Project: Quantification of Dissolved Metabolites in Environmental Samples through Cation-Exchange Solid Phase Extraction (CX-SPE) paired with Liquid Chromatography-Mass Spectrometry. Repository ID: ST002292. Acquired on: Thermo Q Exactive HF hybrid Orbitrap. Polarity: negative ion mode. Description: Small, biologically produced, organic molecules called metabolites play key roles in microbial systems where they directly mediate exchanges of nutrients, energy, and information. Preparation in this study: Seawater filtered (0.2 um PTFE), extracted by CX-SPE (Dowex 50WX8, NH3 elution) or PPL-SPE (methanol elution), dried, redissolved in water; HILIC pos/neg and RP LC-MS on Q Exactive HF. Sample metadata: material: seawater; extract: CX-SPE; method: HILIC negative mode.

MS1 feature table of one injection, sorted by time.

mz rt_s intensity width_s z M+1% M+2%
161.045 727 1.6e5 87 - - -
160.051 727 1.6e5 5 - - -
173.083 727 1.5e5 8 - - -
202.073 727 1.5e5 4 - - -
134.071 727 1.2e5 4 - - -
89.013 727 1.0e5 6 - - -
140.046 727 8.8e4 5 - - -
228.089 727 8.5e4 6 - - -
133.059 727 7.5e4 32 - - -
162.078 727 7.4e4 7 - - -
142.040 727 5.3e4 6 - - -
185.046 727 4.9e4 37 - - -
232.084 727 4.4e4 15 - - -
117.045 727 4.1e4 5 - - -
287.912 727 3.8e4 19 - - -
217.073 727 3.6e4 5 - - -
111.970 728 2.0e5 7 - - -
322.887 728 8.5e4 61 - - -
234.933 729 8.1e4 56 - - -
227.082 730 5.0e4 10 - - -
329.125 730 4.4e4 53 - - -
95.984 730 4.3e4 8 - - -
141.000 731 1.3e5 15 - - -
157.011 732 4.7e4 70 - - -
121.059 732 3.7e4 13 - - -
61.116 733 1.6e5 21 - - -
159.030 734 5.9e4 29 - - -
199.018 735 6.2e4 12 - - -
148.062 735 4.0e4 50 - - -
108.044 735 3.7e4 6 - - -
94.924 735 3.6e4 17 - - -
377.984 736 8.7e4 31 - - -
119.946 736 6.9e4 65 - - -
181.014 736 6.4e4 18 - - -
215.068 736 3.6e4 9 - - -
61.017 737 1.1e5 20 - - -
117.045 737 5.0e4 12 - - -
94.997 737 4.0e4 28 - - -
80.011 738 2.6e5 915 - - -
65.997 738 2.0e5 11 - - -
135.056 738 1.1e5 27 - - -
160.062 738 7.8e4 10 - - -
94.004 738 7.7e4 6 - - -
174.078 738 6.9e4 18 - - -
188.057 738 6.9e4 9 - - -
104.024 738 6.4e4 11 - - -
146.055 738 6.1e4 25 - - -
126.030 738 5.3e4 38 - - -
188.094 738 5.1e4 11 - - -
78.958 738 5.0e4 21 - - -
145.983 738 4.4e4 58 - - -
108.032 738 4.4e4 13 - - -
381.204 738 4.0e4 11 - - -
170.047 738 3.8e4 18 - - -
61.010 739 4.5e4 7 - - -
92.927 739 4.3e4 54 - - -
216.089 740 1.1e5 9 - - -
210.079 740 1.0e5 18 - - -
204.089 740 7.6e4 8 - - -
135.030 740 6.9e4 13 - - -
79.029 740 6.6e4 11 - - -
230.105 740 6.3e4 20 - - -
143.035 740 6.2e4 5 - - -
92.032 740 6.2e4 17 - - -
155.035 740 6.0e4 10 - - -
137.054 740 5.4e4 6 - - -
151.062 740 5.3e4 27 - - -
182.047 740 5.2e4 15 - - -
169.051 740 4.9e4 24 - - -
180.077 740 4.6e4 25 - - -
218.105 740 4.6e4 27 - - -
199.074 740 4.5e4 31 - - -
115.050 740 4.5e4 11 - - -
172.070 740 4.3e4 6 - - -
158.035 740 4.3e4 20 - - -
172.051 740 4.2e4 23 - - -
84.044 740 4.2e4 9 - - -
176.046 740 4.1e4 22 - - -
251.106 740 3.8e4 22 - - -
187.073 740 3.6e4 15 - - -
95.060 741 5.2e4 105 - - -
80.974 741 3.9e4 13 - - -
61.116 742 1.3e5 7 - - -
220.976 744 5.5e4 9 - - -
166.014 744 4.2e4 15 - - -
113.023 745 5.0e4 28 - - -
94.963 745 4.3e4 19 - - -
122.035 746 2.9e5 8 - - -
66.009 746 2.4e5 15 - - -
108.019 746 2.1e5 15 - - -
90.009 746 2.0e5 5 - - -
141.000 746 1.3e5 55 - - -
132.020 746 5.5e4 10 - - -
199.062 746 3.6e4 44 - - -
114.935 747 8.3e4 4 - - -
193.073 747 5.3e4 13 - - -
122.071 747 3.8e4 33 - - -
76.003 748 6.9e4 10 - - -
211.074 748 4.3e4 32 - - -
139.006 749 1.6e5 55 - - -
125.899 749 8.7e4 35 - - -
116.959 749 7.3e4 33 - - -
178.062 749 5.5e4 19 - - -
176.082 749 5.1e4 20 - - -
96.019 749 4.3e4 13 - - -
156.052 749 4.2e4 10 - - -
172.070 749 3.7e4 22 - - -
173.035 749 3.6e4 45 - - -
98.035 750 6.0e4 19 - - -
212.132 750 6.0e4 42 - - -
148.952 751 1.1e5 122 - - -
94.040 751 6.2e4 14 - - -
94.004 751 5.8e4 12 - - -
76.987 751 5.6e4 13 - - -
122.024 751 4.8e4 58 - - -
115.029 751 4.6e4 32 - - -
176.057 751 4.4e4 18 - - -
61.004 752 5.2e4 13 - - -
123.901 753 1.7e5 181 - - -
115.014 754 3.8e4 31 - - -
116.034 757 4.2e4 18 - - -
153.030 757 4.1e4 16 - - -
61.027 758 5.7e4 31 - - -
503.078 758 4.5e4 12 - - -
82.960 758 4.2e4 14 - - -
416.146 759 2.6e5 10 - - -
61.116 759 1.5e5 11 - - -
397.114 759 8.1e4 10 - - -
355.154 759 7.6e4 12 - - -
102.026 759 5.6e4 6 - - -
351.143 759 4.5e4 9 - - -
391.124 760 1.3e5 10 - - -
125.899 760 8.5e4 28 - - -
129.018 760 4.8e4 30 - - -
242.105 760 4.0e4 25 - - -
481.097 761 7.9e4 12 - - -
177.040 761 7.8e4 37 - - -
399.155 761 6.4e4 10 - - -
388.123 761 5.7e4 10 - - -
143.026 761 5.4e4 7 - - -
122.035 762 1.9e5 5 - - -
102.027 762 1.0e5 10 - - -
192.998 762 8.0e4 13 - - -
227.078 762 5.5e4 16 - - -
374.128 762 4.8e4 11 - - -
587.061 762 4.4e4 11 - - -
120.037 763 1.3e5 11 - - -
170.009 763 7.6e4 8 - - -
175.024 765 8.1e4 28 - - -
146.024 768 5.8e4 31 - - -
114.935 769 8.6e4 5 - - -
61.996 771 2.6e5 7 - - -
101.023 772 7.8e4 113 - - -
243.100 772 4.0e4 20 - - -
246.057 773 5.8e4 66 - - -
255.100 773 3.7e4 19 - - -
61.017 774 1.1e5 8 - - -
227.080 774 5.6e4 6 - - -
61.116 775 1.3e5 6 - - -
122.035 776 2.7e5 13 - - -
66.009 776 1.9e5 5 - - -
145.014 776 6.9e4 20 - - -
193.073 776 6.1e4 7 - - -
151.062 776 5.6e4 11 - - -
176.082 776 4.8e4 18 - - -
176.057 776 4.6e4 17 - - -
229.084 776 4.1e4 21 - - -
162.030 776 3.8e4 28 - - -
93.008 777 1.8e5 15 - - -
211.074 777 5.1e4 18 - - -
132.020 777 4.7e4 11 - - -
199.074 777 4.2e4 26 - - -
182.009 777 3.8e4 23 - - -
169.051 777 3.8e4 20 - - -
191.019 778 3.6e4 48 - - -
61.116 779 8.9e4 10 - - -
122.035 780 2.2e5 5 - - -
142.040 780 4.8e4 19 - - -
61.001 781 1.6e5 7 - - -
310.878 781 9.4e4 87 - - -
381.204 781 4.1e4 59 - - -
428.851 781 4.0e4 60 - - -
90.970 782 1.4e5 109 - - -
89.013 782 7.8e4 8 - - -
180.077 782 3.6e4 27 - - -
227.078 785 5.0e4 32 - - -
61.996 786 2.5e5 9 - - -
122.035 786 2.3e5 9 - - -
108.019 786 1.5e5 7 - - -
138.019 786 9.2e4 102 - - -
146.965 789 1.9e5 199 - - -
61.116 789 1.3e5 15 - - -
163.024 789 9.7e4 39 - - -
74.961 789 4.3e4 165 - - -
149.054 789 3.5e4 34 - - -
114.935 790 1.0e5 17 - - -
125.899 790 7.8e4 14 - - -
119.946 791 7.6e4 49 - - -
212.130 791 6.5e4 11 - - -
118.951 791 4.9e4 78 - - -
